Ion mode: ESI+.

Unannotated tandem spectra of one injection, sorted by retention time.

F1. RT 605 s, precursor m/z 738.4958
strong [33-100%]: 738.500
medium [8-33%]: 309.278 735.109 685.477 708.491 736.485 707.475 699.993 685.421 736.024

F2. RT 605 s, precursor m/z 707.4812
strong [33-100%]: 707.480
medium [8-33%]: 705.807 309.279 704.504 705.487
weak [0-8%]: 495.279 705.528 186.120 696.492 247.822

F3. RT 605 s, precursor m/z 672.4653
strong [33-100%]: 672.458
medium [8-33%]: 107.891 670.472 309.280 408.780 670.625 666.463 115.963 458.311 670.019

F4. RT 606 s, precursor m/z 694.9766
strong [33-100%]: 694.973 693.472 293.228 319.872 692.504 692.974
medium [8-33%]: 692.455 285.266 485.212 247.827

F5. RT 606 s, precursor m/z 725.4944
strong [33-100%]: 685.434 686.436
medium [8-33%]: 725.497
weak [0-8%]: 687.440 495.269 663.458 439.207 551.331 608.400 607.390

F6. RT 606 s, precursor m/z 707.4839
strong [33-100%]: 707.477
medium [8-33%]: 705.471 705.804
weak [0-8%]: 705.001 310.283 108.086 663.442 447.300 495.271 295.852

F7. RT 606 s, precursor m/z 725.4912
strong [33-100%]: 685.438 686.438
medium [8-33%]: 687.441 725.496
weak [0-8%]: 663.459 383.140 664.458 723.518 440.197 607.387

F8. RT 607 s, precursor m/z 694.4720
strong [33-100%]: 694.476
medium [8-33%]: 215.147 244.170 691.477 663.461 559.859 692.733
weak [0-8%]: 690.949 253.846 329.718

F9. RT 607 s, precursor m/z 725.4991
strong [33-100%]: 685.436 686.439
medium [8-33%]: 725.498
weak [0-8%]: 664.457 687.443 663.451

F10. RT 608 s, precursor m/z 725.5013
strong [33-100%]: 685.436 686.442
medium [8-33%]: 725.492 723.993
weak [0-8%]: 687.434 663.454 309.284 607.391 495.267 608.402

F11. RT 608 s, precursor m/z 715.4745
strong [33-100%]: 715.480
medium [8-33%]: 554.870 115.079 466.796 603.917 675.386 685.463 415.942 670.196 441.099

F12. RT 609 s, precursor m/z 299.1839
strong [33-100%]: 299.186
medium [8-33%]: 187.021 271.056
weak [0-8%]: 154.989 149.093 215.082 233.082 269.045 113.051 279.194

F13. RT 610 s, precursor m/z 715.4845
strong [33-100%]: 715.485 685.984
medium [8-33%]: 117.093 499.325 99.081 554.872 101.094 244.172 405.233 686.558

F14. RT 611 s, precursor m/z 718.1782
strong [33-100%]: 715.812 716.486 715.491 714.969
medium [8-33%]: 715.963 714.498 674.958 716.138 700.485 607.402

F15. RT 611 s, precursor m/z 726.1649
strong [33-100%]: 726.169 685.433
medium [8-33%]: 686.437 724.506 724.248 687.443
weak [0-8%]: 723.983 559.253 724.014 664.448

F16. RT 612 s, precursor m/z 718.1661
strong [33-100%]: 716.486 715.813 716.144 715.480 685.463
medium [8-33%]: 186.123 293.966 467.309 685.944 244.168

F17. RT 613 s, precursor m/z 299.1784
strong [33-100%]: 299.182
medium [8-33%]: 297.154 132.091
weak [0-8%]: 134.999 175.122 209.085 201.052 293.992 214.947 179.115

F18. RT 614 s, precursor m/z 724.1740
strong [33-100%]: 685.437 186.126 686.445 721.229 721.485 612.412
medium [8-33%]: 720.972 117.090 215.146 722.013

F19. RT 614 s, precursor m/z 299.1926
strong [33-100%]: 283.178 133.085 297.237 184.883 195.123 297.074 129.989 238.070 92.050 119.953

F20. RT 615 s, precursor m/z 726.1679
strong [33-100%]: 726.166
medium [8-33%]: 685.439 724.251 724.504 724.000 723.478
weak [0-8%]: 686.412 313.197 686.448 722.502

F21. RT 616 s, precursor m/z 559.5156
strong [33-100%]: 559.520
weak [0-8%]: 409.220 365.206 431.192 90.977 183.071 264.918 373.244 221.083 124.090

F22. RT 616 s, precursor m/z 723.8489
strong [33-100%]: 721.496 685.432 720.416 686.434 720.484 721.417
medium [8-33%]: 449.311 563.374 351.736 445.273

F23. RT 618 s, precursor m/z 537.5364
strong [33-100%]: 282.278 537.540
medium [8-33%]: 283.282 299.305 281.299 300.311
weak [0-8%]: 336.827 535.315 533.857 339.193

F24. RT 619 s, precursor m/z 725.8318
strong [33-100%]: 725.830
medium [8-33%]: 685.430 686.438 724.245 723.988
weak [0-8%]: 272.179 724.183 254.170 723.302 225.148

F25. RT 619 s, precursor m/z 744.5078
strong [33-100%]: 744.508
medium [8-33%]: 742.999 725.496 707.985 740.509 725.830 741.478 609.742 742.487 661.449

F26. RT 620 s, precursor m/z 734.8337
strong [33-100%]: 734.827
medium [8-33%]: 730.797 732.233 731.689 732.029 387.234 227.812 365.740 293.204 676.799

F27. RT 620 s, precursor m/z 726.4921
strong [33-100%]: 726.495 685.435 724.829
medium [8-33%]: 724.502 723.890 723.849 724.748 329.193 723.630 694.481

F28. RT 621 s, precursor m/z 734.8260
strong [33-100%]: 734.827
medium [8-33%]: 731.508 732.238 733.011 732.498 247.836 117.091 732.015 732.748 322.712

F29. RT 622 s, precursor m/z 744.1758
strong [33-100%]: 744.168 726.165
medium [8-33%]: 742.529 742.021 117.090 691.821 237.112 392.946 738.537 728.513

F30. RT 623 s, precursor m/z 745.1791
strong [33-100%]: 745.174
medium [8-33%]: 726.138 743.504 742.520 736.264 291.992 389.252 742.746 743.197 246.972

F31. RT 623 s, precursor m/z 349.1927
strong [33-100%]: 349.189
weak [0-8%]: 270.905 120.984 347.185 281.019 180.071 81.068 333.293 193.044 304.196

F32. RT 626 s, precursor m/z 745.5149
strong [33-100%]: 745.509
medium [8-33%]: 743.522 473.987 725.846 496.338 175.145 173.071 621.422 691.153 706.862

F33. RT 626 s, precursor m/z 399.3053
strong [33-100%]: 399.309
medium [8-33%]: 115.965 387.009 133.974 209.077
weak [0-8%]: 397.335 226.880 177.972 228.980 240.056

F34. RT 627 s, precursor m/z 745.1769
strong [33-100%]: 745.178
weak [0-8%]: 743.522 248.156 233.166 743.195 185.115 267.201 302.215 117.092 743.001

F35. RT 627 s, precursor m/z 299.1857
strong [33-100%]: 299.184
medium [8-33%]: 240.261 293.990 129.980 145.075
weak [0-8%]: 184.888 283.169 115.966 233.003 281.144

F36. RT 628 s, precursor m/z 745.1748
strong [33-100%]: 745.178
medium [8-33%]: 743.517 742.156
weak [0-8%]: 305.872 743.288 651.239 741.524 364.259 743.154 293.697

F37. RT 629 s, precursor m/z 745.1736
strong [33-100%]: 745.177
weak [0-8%]: 743.200 741.683 325.217 742.017 186.123 117.088 742.529 743.493 685.469
